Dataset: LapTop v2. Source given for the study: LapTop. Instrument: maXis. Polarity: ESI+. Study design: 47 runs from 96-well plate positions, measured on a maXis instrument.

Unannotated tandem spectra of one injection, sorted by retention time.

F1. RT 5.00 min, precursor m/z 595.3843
mz,intensity
105.0725,47
133.0987,72
161.0642,32
177.0823,30
179.1135,29
193.1217,47
217.1002,30
221.1430,31
280.1320,30
291.1585,40
351.2106,62
353.2316,42
369.1893,30
382.3062,28
395.2227,35
406.2276,42
407.2456,62
421.2226,33
424.9145,33
436.2560,31
437.2421,48
459.3585,29
479.2598,44
495.2613,51
517.0319,29
563.3553,30
593.3189,100
593.3628,80

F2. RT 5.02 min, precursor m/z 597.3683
mz,intensity
119.0855,11
123.0809,8
125.0943,20
153.0910,10
163.1168,9
171.1080,11
193.1150,10
195.1154,11
211.0944,25
227.1267,20
241.1027,7
249.1087,7
285.1368,8
350.1164,8
351.2147,12
353.2210,11
357.1951,8
367.2054,10
409.2187,52
410.2235,13
413.2127,10
415.2450,8
437.2136,24
439.2173,9
440.2251,13
548.3812,8
578.3674,8
595.3443,100

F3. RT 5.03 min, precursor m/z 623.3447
mz,intensity
61.0650,53
63.9673,47
103.0571,45
123.0435,53
149.0641,66
159.0818,47
209.0781,52
233.0693,45
249.1702,44
261.1093,60
294.2342,51
304.1088,44
305.0042,52
305.1292,47
309.1684,53
341.1330,61
347.2228,46
377.2879,47
435.1955,74
436.2109,63
437.2144,67
438.2214,66
443.2428,47
447.2736,48
485.2997,47
540.7845,60
598.1480,47
621.3898,100

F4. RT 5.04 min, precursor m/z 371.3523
mz,intensity
193.1906,2
211.2017,3
268.2640,100
269.2651,16

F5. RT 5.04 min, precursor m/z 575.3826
mz,intensity
97.1002,39
125.0974,45
126.0988,19
145.0993,18
153.0883,24
171.1011,70
193.1189,17
194.1202,19
227.1291,100
228.1332,31
229.1410,27
245.1372,43
275.2021,18
363.2150,52
369.2233,43
387.2390,69
399.2323,31
415.2401,30
437.2642,17
459.2654,17
461.2428,25
517.3116,17
521.3114,17
539.3187,20
557.4056,18
572.3232,16
573.3164,32
573.3826,17

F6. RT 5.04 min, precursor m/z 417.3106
mz,intensity
101.0642,40
112.0783,37
117.0846,35
143.0882,43
150.8442,46
158.1077,40
163.1100,40
167.0735,44
197.0842,37
200.1163,36
205.1143,37
207.1250,40
223.1705,44
227.1300,64
239.0483,36
245.1311,44
251.0666,36
263.1602,40
269.0738,44
283.0889,44
291.1856,41
303.1629,36
333.1841,42
359.2249,39
369.2278,38
393.7719,43
398.1880,46
415.2428,100

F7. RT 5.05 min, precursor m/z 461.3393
mz,intensity
107.0868,55
137.0555,34
139.0600,34
147.0807,57
151.0079,40
159.1219,54
161.1350,60
168.0613,34
172.1304,45
173.0971,60
177.1285,36
188.1211,35
200.1473,35
226.1481,35
228.1277,37
233.1135,38
237.1520,39
259.1561,36
261.1382,35
267.0957,37
277.1679,37
313.2694,35
323.0589,35
339.2405,39
391.1797,37
411.3340,37
455.3822,37
459.2683,100

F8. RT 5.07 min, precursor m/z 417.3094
mz,intensity
91.0498,70
97.0408,66
105.0714,73
106.0624,59
135.0861,64
143.0824,100
147.0847,59
154.0804,71
161.0467,56
161.1400,58
195.1028,59
202.8458,91
219.1191,61
227.1689,63
233.1239,64
241.1281,68
269.1169,58
275.0564,70
277.0652,66
301.1396,70
319.1818,59
333.2022,60
350.2354,60
354.1651,60
372.2410,58
387.2451,59
399.2542,61
415.2447,93

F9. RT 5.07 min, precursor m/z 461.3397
mz,intensity
49.9030,65
98.1330,59
115.0109,71
115.0557,60
125.0946,63
129.0691,59
130.0219,73
145.1029,69
151.0763,62
157.0909,77
164.1114,60
173.1335,68
181.0510,65
191.1222,68
193.0542,68
224.1250,72
245.1423,100
275.1620,69
278.0956,68
280.1521,72
304.2648,61
305.1639,60
337.1997,67
371.2327,60
399.2918,65
406.2198,65
441.2312,62
459.2634,87

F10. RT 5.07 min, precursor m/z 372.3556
mz,intensity
63.0418,6
93.0723,6
95.0864,5
96.0950,5
109.1023,5
111.0596,5
112.0741,5
113.1376,5
120.8367,5
151.1423,6
151.1741,5
161.1628,5
175.0806,11
176.1506,5
179.0338,6
187.1132,5
193.0321,6
210.0832,5
211.2065,12
255.1667,5
256.0919,5
265.0862,5
266.2077,5
268.2624,100
269.2667,42
270.2677,8
325.1208,5
357.1954,5

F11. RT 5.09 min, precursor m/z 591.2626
mz,intensity
103.0553,10
115.0586,9
122.0345,21
137.0602,100
138.0629,10
143.0881,14
145.0285,10
151.0767,17
160.0514,29
162.0299,12
163.0764,13
174.0662,10
175.0749,25
176.0799,10
177.0567,10
177.0869,10
188.0852,10
189.0927,14
201.0583,11
203.1084,22
204.1119,9
205.0483,59
247.0600,31
248.0591,11
267.1234,9
589.3328,14
589.3737,14
589.4027,18

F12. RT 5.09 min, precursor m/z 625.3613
mz,intensity
85.8935,5
125.0994,8
126.1020,5
135.0782,5
149.0917,6
171.1013,10
211.0946,53
212.0965,7
213.1002,7
227.1281,34
249.1037,5
249.1449,7
251.1226,6
287.0271,5
339.1837,5
374.1311,5
381.1866,5
393.2139,5
397.2231,6
415.2300,12
429.8356,5
437.2128,100
438.2168,36
439.2226,8
465.2418,5
570.6906,5
622.3740,7
623.3359,8
